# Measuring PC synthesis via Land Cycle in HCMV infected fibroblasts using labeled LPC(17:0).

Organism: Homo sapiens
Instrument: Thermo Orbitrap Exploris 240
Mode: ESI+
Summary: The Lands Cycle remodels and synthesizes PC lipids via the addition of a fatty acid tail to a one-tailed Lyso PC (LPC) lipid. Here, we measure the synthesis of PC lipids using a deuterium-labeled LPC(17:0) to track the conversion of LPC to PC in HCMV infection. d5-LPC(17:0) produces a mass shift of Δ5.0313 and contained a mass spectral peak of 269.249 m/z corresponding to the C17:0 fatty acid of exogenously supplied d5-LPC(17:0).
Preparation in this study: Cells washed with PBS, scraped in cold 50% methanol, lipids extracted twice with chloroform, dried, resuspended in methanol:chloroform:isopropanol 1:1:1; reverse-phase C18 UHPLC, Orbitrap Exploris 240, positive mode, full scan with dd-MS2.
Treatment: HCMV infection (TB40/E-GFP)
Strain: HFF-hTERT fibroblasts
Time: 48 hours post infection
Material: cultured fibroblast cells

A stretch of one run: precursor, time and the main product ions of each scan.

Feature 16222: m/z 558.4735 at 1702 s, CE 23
Peak m/z	Abundance
496.4400	87
339.6544	100
332.0955	92
65.9524	94

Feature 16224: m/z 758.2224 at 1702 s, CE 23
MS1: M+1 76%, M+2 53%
Peak m/z	Abundance
758.2226	8
503.1068	64
429.0884	53
415.0364	40
359.0283	40
355.0698	43
299.0617	100
295.1042	8
281.0507	31
239.0944	20
225.0434	11
221.0847	16
167.0560	11
149.0451	9

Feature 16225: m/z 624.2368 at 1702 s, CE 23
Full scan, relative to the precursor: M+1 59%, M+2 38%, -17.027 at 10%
Peak m/z	Abundance
295.1024	100
247.0031	51
239.0958	63
221.0849	83
213.1029	52
178.0885	55
138.9650	48
107.9457	66
93.1047	61

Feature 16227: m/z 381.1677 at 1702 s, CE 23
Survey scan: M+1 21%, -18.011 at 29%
Peak m/z	Abundance
381.1677	100
256.2143	7
227.1097	6
203.0698	8
189.8542	6

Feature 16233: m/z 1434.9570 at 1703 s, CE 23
Peak m/z	Abundance
1214.1953	49
785.5840	49
743.9219	48
655.9887	53
652.0911	50
598.3195	50
309.6873	45
302.3193	45
292.9304	50
202.0889	100

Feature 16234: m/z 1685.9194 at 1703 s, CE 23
Peak m/z	Abundance
476.8097	100
453.1143	93
437.7228	91
401.7447	100
338.5116	98
252.8653	99
184.3290	94

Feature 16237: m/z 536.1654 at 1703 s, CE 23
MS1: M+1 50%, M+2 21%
Peak m/z	Abundance
503.1094	23
492.4662	16
481.2223	18
434.3803	17
415.0364	42
299.0614	100
281.0518	31
202.0657	30
167.0567	20
160.8154	17
130.1245	18
124.1187	17

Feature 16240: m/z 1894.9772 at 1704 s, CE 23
Peak m/z	Abundance
1761.0850	100
1617.1945	82
1114.7430	88
735.6318	88
675.0566	95
653.8844	78
563.2711	83
488.3062	93
411.4537	77
214.0197	83
161.5944	85

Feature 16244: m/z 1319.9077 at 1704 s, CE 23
Peak m/z	Abundance
799.6539	91
696.1068	73
619.5186	100
457.1250	74
328.1666	83
307.7040	75
283.8590	71
220.8413	78

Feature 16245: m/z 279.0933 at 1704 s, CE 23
Peak m/z	Abundance
279.0934	100
254.3348	21
174.0658	18
166.2812	19
152.3359	17
146.2754	17
60.2444	18
54.1054	21
53.6500	16

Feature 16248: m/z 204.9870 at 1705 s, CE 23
Peak m/z	Abundance
204.9869	100
116.1028	9
93.0912	9
89.8668	9
88.9782	22
87.0667	11

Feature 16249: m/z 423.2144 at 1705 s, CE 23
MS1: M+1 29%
Peak m/z	Abundance
423.2137	100
406.7484	15
357.7868	15
350.3255	14
349.0038	15
273.8992	15
201.1451	15
188.9889	13
184.9196	14
172.1057	13
125.9107	16
125.9038	14
107.8796	15
88.9128	15

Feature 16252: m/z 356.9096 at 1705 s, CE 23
Peak m/z	Abundance
348.9250	48
345.7177	46
287.0078	47
233.9957	48
202.0658	100
132.9685	41
69.8788	46

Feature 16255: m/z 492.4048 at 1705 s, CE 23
Peak m/z	Abundance
350.8118	100
304.3343	92
230.9208	82
213.9570	86
81.0750	86
55.0586	91

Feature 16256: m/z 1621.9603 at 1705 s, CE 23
Peak m/z	Abundance
1621.9694	100
1281.5460	24
1127.0203	27
767.2462	24
374.2636	27
359.8022	24
275.8719	26
190.8302	23

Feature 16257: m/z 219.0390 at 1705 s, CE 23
Peak m/z	Abundance
219.0373	100
146.0448	23
125.9539	24

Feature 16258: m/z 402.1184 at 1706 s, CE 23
Peak m/z	Abundance
168.0161	100
91.9504	96
75.9044	81
68.9771	97

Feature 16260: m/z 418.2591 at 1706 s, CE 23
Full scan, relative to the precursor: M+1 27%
Peak m/z	Abundance
396.7436	94
387.3807	98
281.1360	100
50.0028	94

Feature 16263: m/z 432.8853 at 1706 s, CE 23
Peak m/z	Abundance
410.4189	100
404.0509	82
301.1426	87
61.9753	86
60.9350	83

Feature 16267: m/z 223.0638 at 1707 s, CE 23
Peak m/z	Abundance
223.0634	100
202.0656	23
158.0964	13
126.0563	13
72.0039	15
58.0764	15

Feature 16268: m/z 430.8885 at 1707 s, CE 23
Peak m/z	Abundance
361.0246	100
241.2675	57
169.9556	60
122.8977	59

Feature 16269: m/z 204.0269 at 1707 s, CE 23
Peak m/z	Abundance
204.0271	100
112.3551	11
108.0516	10
78.4505	11
56.7784	10
50.1902	11

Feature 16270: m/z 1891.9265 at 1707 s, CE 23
Peak m/z	Abundance
778.0111	98
777.5164	87
539.0142	87
495.8391	93
461.6898	86
461.2370	100
408.3054	91
329.1503	83
248.0974	84
213.8336	94
158.1382	80
153.6585	82

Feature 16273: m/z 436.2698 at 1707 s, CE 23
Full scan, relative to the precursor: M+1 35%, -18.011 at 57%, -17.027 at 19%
Peak m/z	Abundance
423.9539	79
413.8204	97
274.2970	73
248.3025	100
240.7672	93
201.9170	82
171.1725	85
90.0192	74

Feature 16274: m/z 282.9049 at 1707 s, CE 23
Peak m/z	Abundance
195.8398	99
167.4076	87
97.5125	75
72.5834	100

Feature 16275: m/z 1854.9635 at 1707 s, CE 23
Peak m/z	Abundance
1375.9807	56
1097.1783	62
863.2267	60
517.0071	51
316.4980	55
285.4881	55
202.0888	100
161.2232	53

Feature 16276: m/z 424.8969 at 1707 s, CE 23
Peak m/z	Abundance
396.3530	100
317.8828	90
221.8340	83
156.1305	85
130.1742	99

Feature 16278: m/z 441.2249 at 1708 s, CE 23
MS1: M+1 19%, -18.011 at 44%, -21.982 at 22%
Peak m/z	Abundance
441.2248	100
423.4835	5
309.9293	4
301.9615	6
290.7178	6
268.0614	4
254.2675	5
203.0713	6
202.0656	8

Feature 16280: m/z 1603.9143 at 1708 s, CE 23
Peak m/z	Abundance
1356.9094	95
1211.2917	95
323.2105	100

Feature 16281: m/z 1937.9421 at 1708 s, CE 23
Peak m/z	Abundance
1772.2964	85
1737.2579	90
1471.6945	92
1385.8447	83
834.0078	100
809.0717	81
694.2341	94
477.1190	83
382.3579	83
279.2464	79
247.4378	78
221.0304	79
196.1117	82
193.0038	81

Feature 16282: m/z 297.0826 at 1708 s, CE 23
Peak m/z	Abundance
88.9780	100
56.9716	91
51.9256	75

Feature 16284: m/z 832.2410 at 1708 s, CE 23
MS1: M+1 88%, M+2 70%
Peak m/z	Abundance
632.4016	6
429.0880	16
415.0366	19
359.0286	7
355.0702	100
299.0621	25
281.0515	10
239.0949	15
221.0842	12
140.9591	8

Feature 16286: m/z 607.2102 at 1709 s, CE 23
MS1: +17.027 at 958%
Peak m/z	Abundance
305.8790	61
202.0657	100
189.7461	54
118.4875	60
111.5175	73
72.8851	60

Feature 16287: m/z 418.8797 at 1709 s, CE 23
Peak m/z	Abundance
375.2672	100
308.2826	91
293.2784	97
181.8625	85

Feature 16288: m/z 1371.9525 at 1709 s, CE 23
Peak m/z	Abundance
1025.2838	51
972.0059	52
850.5150	48
815.0450	47
684.5757	47
502.3324	58
499.0421	49
480.4810	55
330.7365	51
246.1178	42
230.7485	51
202.0658	100
191.9334	48

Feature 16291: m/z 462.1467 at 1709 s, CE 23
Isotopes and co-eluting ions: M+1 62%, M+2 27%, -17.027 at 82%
Peak m/z	Abundance
389.9902	100
251.9347	80
131.8933	83
94.9453	74

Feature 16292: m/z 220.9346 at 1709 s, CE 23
Peak m/z	Abundance
203.0849	92
202.0657	36
147.1456	17
98.9442	18
90.9799	17
90.9767	100

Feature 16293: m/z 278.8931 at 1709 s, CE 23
Peak m/z	Abundance
220.7630	88
78.1012	100
67.8884	98
63.0509	89
57.0103	98

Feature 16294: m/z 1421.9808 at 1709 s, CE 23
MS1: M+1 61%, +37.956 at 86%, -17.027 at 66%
Peak m/z	Abundance
1421.9775	100
1417.4604	20
1334.1456	23
1022.8410	20
697.8620	24
597.9046	18
227.0464	19

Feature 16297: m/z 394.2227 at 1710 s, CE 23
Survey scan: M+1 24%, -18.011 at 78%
Peak m/z	Abundance
308.7141	90
226.0725	97
95.2514	96
83.3860	87
68.7893	100
62.2138	74
59.1720	81
58.1732	82

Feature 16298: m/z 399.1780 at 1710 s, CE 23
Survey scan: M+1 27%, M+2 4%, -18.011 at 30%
Peak m/z	Abundance
399.1776	100
276.9009	2
202.0655	4
123.0132	2

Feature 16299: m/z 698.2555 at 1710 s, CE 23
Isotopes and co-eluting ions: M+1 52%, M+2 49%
Peak m/z	Abundance
369.1224	100
295.7078	26
295.1035	99
239.0950	77
221.0844	51
210.8716	27
88.9781	38
83.9248	29

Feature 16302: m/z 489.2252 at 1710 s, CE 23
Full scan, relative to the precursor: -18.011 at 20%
Peak m/z	Abundance
489.2253	100
335.6660	9
305.9206	9
175.1769	8
115.0378	9
53.9981	8

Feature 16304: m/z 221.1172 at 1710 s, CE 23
Peak m/z	Abundance
221.1171	100
212.2581	8
90.9764	38

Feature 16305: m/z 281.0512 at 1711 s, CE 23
Peak m/z	Abundance
281.0515	100
208.7684	43
200.9185	46
161.1552	49
117.9344	41
101.0330	40

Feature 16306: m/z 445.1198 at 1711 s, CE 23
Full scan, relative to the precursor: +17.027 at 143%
Peak m/z	Abundance
359.0295	100
254.3139	56
97.0302	51
70.9011	52
55.9861	50

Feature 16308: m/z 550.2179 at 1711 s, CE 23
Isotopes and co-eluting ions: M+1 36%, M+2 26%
Peak m/z	Abundance
532.8469	93
356.0270	100
247.1009	80
227.4519	95
180.5025	87
171.3811	91
170.5842	90
117.7249	88
88.1323	80
80.1996	79
77.3252	81
66.2870	86
64.3344	97
60.4149	92

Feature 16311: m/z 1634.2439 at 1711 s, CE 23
Peak m/z	Abundance
1388.0640	91
883.0507	88
613.3271	86
543.1359	100
380.1288	71
276.8887	72
202.2974	89

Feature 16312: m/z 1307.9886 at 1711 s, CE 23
Peak m/z	Abundance
971.0531	62
884.9775	62
843.1340	53
202.0888	100
183.2157	60
143.9349	55

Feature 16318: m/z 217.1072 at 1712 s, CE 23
Peak m/z	Abundance
217.1065	100
155.0701	16
122.0519	17
87.9786	16
74.9394	18

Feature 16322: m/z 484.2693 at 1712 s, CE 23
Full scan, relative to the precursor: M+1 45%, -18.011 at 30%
Peak m/z	Abundance
227.8089	100
115.9923	95
95.0704	87

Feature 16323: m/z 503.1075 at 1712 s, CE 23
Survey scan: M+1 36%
Peak m/z	Abundance
503.1065	29
415.0361	88
359.0282	52
344.2962	27
339.8497	25
313.6668	28
299.0612	100
281.0519	60
196.9251	27
64.9086	26

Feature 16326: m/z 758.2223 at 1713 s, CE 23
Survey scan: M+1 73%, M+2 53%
Peak m/z	Abundance
503.1070	45
429.0887	57
415.0370	34
359.0286	35
355.0699	34
341.0179	7
299.0617	100
295.1032	9
281.0507	23
239.0955	19
225.0437	8
221.0847	12
167.0558	8
149.0450	7

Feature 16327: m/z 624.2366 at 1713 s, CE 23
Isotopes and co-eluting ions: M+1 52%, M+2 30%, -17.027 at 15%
Peak m/z	Abundance
362.9880	68
296.0908	70
295.1022	80
239.0955	100
208.7907	77
155.1408	73
124.9405	74
96.9591	68
88.9782	92

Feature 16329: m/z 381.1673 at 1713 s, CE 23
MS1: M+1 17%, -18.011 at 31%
Peak m/z	Abundance
381.1678	100
221.0366	6
157.0666	6
151.1424	7
109.9591	6

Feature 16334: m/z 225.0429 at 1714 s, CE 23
Peak m/z	Abundance
225.0432	100
101.1159	28
87.9973	31
84.0019	29
65.9310	28

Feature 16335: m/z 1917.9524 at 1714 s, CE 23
Peak m/z	Abundance
1892.6943	100
1712.4872	88
1480.2770	96
1214.3221	84
1046.5450	96
478.5835	75
429.5245	76
303.6227	89
209.9515	83
182.4090	76
177.9213	85

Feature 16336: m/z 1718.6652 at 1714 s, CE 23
Peak m/z	Abundance
864.0737	50
728.5211	55
470.6318	50
233.7547	50
202.0887	100
183.3755	49

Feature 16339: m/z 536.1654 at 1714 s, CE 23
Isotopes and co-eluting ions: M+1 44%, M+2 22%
Peak m/z	Abundance
514.6531	21
503.1071	45
415.0361	44
395.8176	19
299.0623	100
281.0512	45
167.0562	22
117.0521	20
114.1470	18

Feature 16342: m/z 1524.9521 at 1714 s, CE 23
Peak m/z	Abundance
1476.5682	100
887.4089	81
837.3837	88
631.2391	65
599.8845	75
493.0052	72
394.0897	73
340.8652	72
250.9200	68
229.7560	73
212.8975	69
181.6952	77
175.1627	73
160.6035	66

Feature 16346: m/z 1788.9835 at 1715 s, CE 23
Peak m/z	Abundance
1570.6526	100
585.7114	64
513.9704	62
275.7892	70
274.6165	63
213.4962	68
164.8021	68

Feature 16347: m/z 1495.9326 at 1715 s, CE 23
Peak m/z	Abundance
1164.5205	97
989.3516	93
673.2864	92
649.8356	100
517.9677	87
383.8668	85

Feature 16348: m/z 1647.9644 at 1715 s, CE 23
Peak m/z	Abundance
1450.3861	100
779.5359	76
525.7690	72
495.3541	79
490.9407	75
331.8552	75

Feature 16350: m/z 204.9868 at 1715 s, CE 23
Peak m/z	Abundance
204.9870	100
88.9781	13
62.0102	9
46.9474	8

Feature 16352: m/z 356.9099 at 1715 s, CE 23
Peak m/z	Abundance
302.9289	52
287.0070	100
160.8481	53
145.9550	53
139.0142	51
81.9019	58
73.0467	62
70.9637	60

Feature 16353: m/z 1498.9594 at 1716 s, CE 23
Peak m/z	Abundance
1184.9255	100
1081.1727	82
924.6948	90
519.3931	91

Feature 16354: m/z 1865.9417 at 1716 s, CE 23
Peak m/z	Abundance
1239.4530	78
1177.4116	62
359.5051	57
354.0383	69
287.9862	64
243.5899	54
203.7044	64
202.0890	100
186.3335	65
184.5854	68

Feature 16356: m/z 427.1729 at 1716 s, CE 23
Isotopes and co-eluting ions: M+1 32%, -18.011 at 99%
Peak m/z	Abundance
427.1716	100
306.7855	15
268.0293	18
211.1699	13
112.1080	18
100.9642	15
69.1018	16
65.8928	15
52.9617	13

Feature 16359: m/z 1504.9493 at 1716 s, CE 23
Peak m/z	Abundance
1216.2639	83
1188.4393	76
1177.7767	81
1087.6243	84
557.2250	78
529.6042	72
461.0408	72
360.2414	100
218.7969	78
152.3176	75

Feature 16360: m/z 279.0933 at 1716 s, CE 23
Peak m/z	Abundance
279.0927	100
179.2821	22
86.3463	18
62.4650	18
50.3091	19

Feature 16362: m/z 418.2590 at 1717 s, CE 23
Peak m/z	Abundance
202.0655	100
171.2304	52
96.1417	62
89.9179	52
74.8760	53
73.2804	49
73.2033	58
62.1654	58
61.2365	51
61.1620	50
54.6622	49

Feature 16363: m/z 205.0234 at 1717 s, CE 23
Peak m/z	Abundance
205.0234	100
147.8794	8
88.9781	16

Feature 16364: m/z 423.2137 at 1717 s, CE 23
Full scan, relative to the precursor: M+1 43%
Peak m/z	Abundance
423.2140	100
298.6785	11
97.0377	12
83.1151	11

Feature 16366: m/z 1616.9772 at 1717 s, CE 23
Peak m/z	Abundance
1535.9700	93
1087.1514	88
930.0592	83
805.7361	100
800.3281	78
523.4804	81
514.5502	83
492.8419	86
446.7328	76
255.8348	85
235.5758	85
234.4542	80
233.6278	79
192.8060	83

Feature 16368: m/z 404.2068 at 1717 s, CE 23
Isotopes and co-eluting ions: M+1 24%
Peak m/z	Abundance
202.0656	100
198.2283	57
175.0742	51
151.8867	57
137.1809	63
88.9782	52

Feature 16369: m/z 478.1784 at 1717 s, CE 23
Peak m/z	Abundance
382.3813	90
371.7711	73
227.2699	100
78.8819	73

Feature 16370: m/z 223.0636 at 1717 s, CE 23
Peak m/z	Abundance
223.0638	100
211.9162	14
189.2219	13
94.0196	14
67.9815	12

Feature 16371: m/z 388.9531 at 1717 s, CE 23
Peak m/z	Abundance
338.1723	85
166.7795	81
137.7583	100
134.4131	94
100.5318	90
98.4677	83
94.7418	82
72.9066	88
67.1537	83
51.8079	79

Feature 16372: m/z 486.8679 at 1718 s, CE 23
Peak m/z	Abundance
357.4024	95
298.9959	93
74.0923	100
60.0076	87

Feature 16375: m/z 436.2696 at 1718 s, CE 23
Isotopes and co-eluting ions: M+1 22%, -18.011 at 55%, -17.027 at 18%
Peak m/z	Abundance
332.7668	91
330.9581	100
183.1150	92
156.0343	82
88.9173	83

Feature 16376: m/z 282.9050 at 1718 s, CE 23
Peak m/z	Abundance
243.2694	94
112.1260	87
68.9458	100

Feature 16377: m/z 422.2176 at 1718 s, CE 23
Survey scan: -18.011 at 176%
Peak m/z	Abundance
185.1972	100
183.0195	95
174.8826	95
124.0326	90
61.9095	86
58.9798	96

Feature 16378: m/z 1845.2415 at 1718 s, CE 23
Peak m/z	Abundance
1263.7029	100
531.4364	100
216.3890	93
210.0369	79
185.3990	82
172.8956	78

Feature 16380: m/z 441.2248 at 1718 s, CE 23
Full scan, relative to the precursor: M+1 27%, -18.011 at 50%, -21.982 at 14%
Peak m/z	Abundance
441.2244	100
374.2272	5
307.1638	4
292.3334	4
159.8100	5
116.8797	4

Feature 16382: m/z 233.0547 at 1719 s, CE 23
Peak m/z	Abundance
233.0542	100
231.2841	13
202.0889	24
167.0150	12
114.0188	11
88.9781	18
81.9229	13
69.0362	12

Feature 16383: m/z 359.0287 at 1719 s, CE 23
Peak m/z	Abundance
345.0121	77
63.8836	77
59.0493	100
50.0282	87

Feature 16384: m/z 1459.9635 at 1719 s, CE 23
Peak m/z	Abundance
1016.1938	100
849.0558	91
828.7577	100
667.8437	88
333.1908	83
283.9396	96
175.9768	94

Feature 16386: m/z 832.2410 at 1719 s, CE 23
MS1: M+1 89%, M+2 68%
Peak m/z	Abundance
825.9709	19
727.8861	20
677.3875	19
489.5020	20
430.0863	25
356.0718	97
355.0702	100
300.0630	20
299.0629	56
282.2725	19
281.0518	21
249.0107	18
239.0950	27
213.1312	21

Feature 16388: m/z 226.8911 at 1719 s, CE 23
Peak m/z	Abundance
202.0889	100
158.9641	65
90.9768	88
83.0308	55
56.0343	59
55.9054	56

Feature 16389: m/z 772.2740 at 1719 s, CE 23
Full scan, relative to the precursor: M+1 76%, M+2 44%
Peak m/z	Abundance
517.1398	74
501.4193	67
270.8977	62
202.0658	100
186.8329	61
145.9479	66
107.9674	82

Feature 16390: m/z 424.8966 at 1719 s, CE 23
Peak m/z	Abundance
356.8498	99
266.1787	100
108.0846	85
101.0501	85
73.9055	89
68.0694	96
58.9452	88
